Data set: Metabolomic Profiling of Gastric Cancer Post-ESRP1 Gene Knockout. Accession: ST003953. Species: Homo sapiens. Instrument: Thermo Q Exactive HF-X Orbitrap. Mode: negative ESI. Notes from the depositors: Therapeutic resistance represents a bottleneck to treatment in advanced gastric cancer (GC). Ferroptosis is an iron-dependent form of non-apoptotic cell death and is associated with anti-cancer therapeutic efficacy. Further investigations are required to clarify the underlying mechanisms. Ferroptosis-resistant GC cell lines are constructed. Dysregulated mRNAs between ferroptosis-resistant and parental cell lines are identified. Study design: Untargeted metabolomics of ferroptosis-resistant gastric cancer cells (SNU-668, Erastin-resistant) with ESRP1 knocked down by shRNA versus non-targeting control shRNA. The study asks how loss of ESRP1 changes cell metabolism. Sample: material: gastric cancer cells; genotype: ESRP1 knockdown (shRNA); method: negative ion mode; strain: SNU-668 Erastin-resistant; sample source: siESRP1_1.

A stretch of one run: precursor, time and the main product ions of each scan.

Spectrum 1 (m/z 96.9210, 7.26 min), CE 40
**strong (>20%)** 96.921
**weak (<20%)** 78.958

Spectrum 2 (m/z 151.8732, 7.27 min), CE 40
**strong (>20%)** 92.927	94.924	151.873
**weak (<20%)** 78.918	118.899	120.896

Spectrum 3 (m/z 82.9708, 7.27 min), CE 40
**strong (>20%)** 70.577

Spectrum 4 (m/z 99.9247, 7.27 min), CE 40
**strong (>20%)** 99.925
**weak (<20%)** 83.930

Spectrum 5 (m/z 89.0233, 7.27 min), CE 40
**strong (>20%)** 89.023
**weak (<20%)** 70.240

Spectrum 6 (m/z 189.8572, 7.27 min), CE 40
**strong (>20%)** 61.987	143.865
**weak (<20%)** 115.920	145.862	161.876	189.857

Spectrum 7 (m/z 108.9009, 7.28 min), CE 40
**strong (>20%)** 108.901
**weak (<20%)** 72.717	77.635	79.949	82.266

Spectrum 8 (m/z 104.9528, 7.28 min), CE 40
**strong (>20%)** 50.077	63.943	66.088	68.044	70.016	70.911	72.898	79.959	83.924	86.003	89.933	104.952

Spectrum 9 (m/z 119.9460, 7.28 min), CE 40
**strong (>20%)** 61.987

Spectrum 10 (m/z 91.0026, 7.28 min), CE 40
**strong (>20%)** 50.056	50.962	51.944	63.975	65.084	66.882	81.025

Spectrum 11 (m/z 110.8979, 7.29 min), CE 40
**strong (>20%)** 68.995	110.898
**weak (<20%)** 59.081	71.882	80.066

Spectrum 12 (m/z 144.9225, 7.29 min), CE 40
**strong (>20%)** 61.987

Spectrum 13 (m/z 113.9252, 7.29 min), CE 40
**strong (>20%)** 99.925	113.925
**weak (<20%)** 97.930

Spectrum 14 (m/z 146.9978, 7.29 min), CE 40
**strong (>20%)** 61.987

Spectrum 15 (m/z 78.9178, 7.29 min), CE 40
**strong (>20%)** 78.918
**weak (<20%)** 78.896	78.939

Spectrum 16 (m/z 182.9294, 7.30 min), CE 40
**strong (>20%)** 61.987	182.930

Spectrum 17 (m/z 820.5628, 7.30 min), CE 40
**strong (>20%)** 281.248	770.569
**weak (<20%)** 61.987	78.958	282.252	771.568

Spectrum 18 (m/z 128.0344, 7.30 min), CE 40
**strong (>20%)** 61.987	128.035
**weak (<20%)** 81.387	116.226

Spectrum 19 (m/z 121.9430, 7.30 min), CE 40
**strong (>20%)** 61.987

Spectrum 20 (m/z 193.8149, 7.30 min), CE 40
**strong (>20%)** 160.841
**weak (<20%)** 158.846	193.815

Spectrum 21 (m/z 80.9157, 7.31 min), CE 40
**strong (>20%)** 80.916
**weak (<20%)** 80.894	80.939

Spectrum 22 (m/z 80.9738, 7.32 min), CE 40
**strong (>20%)** 80.916

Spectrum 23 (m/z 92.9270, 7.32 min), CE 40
**strong (>20%)** 92.927
**weak (<20%)** 61.694	78.478	79.956

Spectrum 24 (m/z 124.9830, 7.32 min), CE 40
**strong (>20%)** 61.987	80.916
**weak (<20%)** 78.917	96.086

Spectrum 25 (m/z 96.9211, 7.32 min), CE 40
**strong (>20%)** 96.921
**weak (<20%)** 74.040	78.958

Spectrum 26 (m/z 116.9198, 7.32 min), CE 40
**strong (>20%)** 99.925	100.925
**weak (<20%)** 101.924

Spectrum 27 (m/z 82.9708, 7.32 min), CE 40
**strong (>20%)** 58.296	59.093	80.132

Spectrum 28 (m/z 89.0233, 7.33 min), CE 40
**strong (>20%)** 89.023
**weak (<20%)** 61.792	80.147	81.425

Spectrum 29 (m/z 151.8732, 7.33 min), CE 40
**strong (>20%)** 110.925	151.873
**weak (<20%)** 94.931	107.957	108.944	111.926	118.899	123.952	124.949

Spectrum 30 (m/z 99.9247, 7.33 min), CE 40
**strong (>20%)** 99.925

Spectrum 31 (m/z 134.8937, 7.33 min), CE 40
**strong (>20%)** 134.894
**weak (<20%)** 61.987	99.925

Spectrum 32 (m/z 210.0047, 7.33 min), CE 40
**strong (>20%)** 61.987

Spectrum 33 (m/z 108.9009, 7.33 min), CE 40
**strong (>20%)** 108.901

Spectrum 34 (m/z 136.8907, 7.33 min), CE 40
**strong (>20%)** 94.930	110.925	136.891

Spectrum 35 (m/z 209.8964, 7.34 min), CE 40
**strong (>20%)** 61.987

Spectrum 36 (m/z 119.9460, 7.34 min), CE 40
**strong (>20%)** 61.987
**weak (<20%)** 92.958

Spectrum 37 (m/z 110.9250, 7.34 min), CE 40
**strong (>20%)** 110.925
**weak (<20%)** 110.897	110.950	111.019

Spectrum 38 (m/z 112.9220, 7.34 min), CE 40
**strong (>20%)** 112.922
**weak (<20%)** 52.354	60.329	88.657	97.930

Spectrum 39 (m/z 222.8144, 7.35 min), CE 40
**strong (>20%)** 128.891	130.888
**weak (<20%)** 129.892	222.815

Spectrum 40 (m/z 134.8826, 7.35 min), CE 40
**strong (>20%)** 99.925
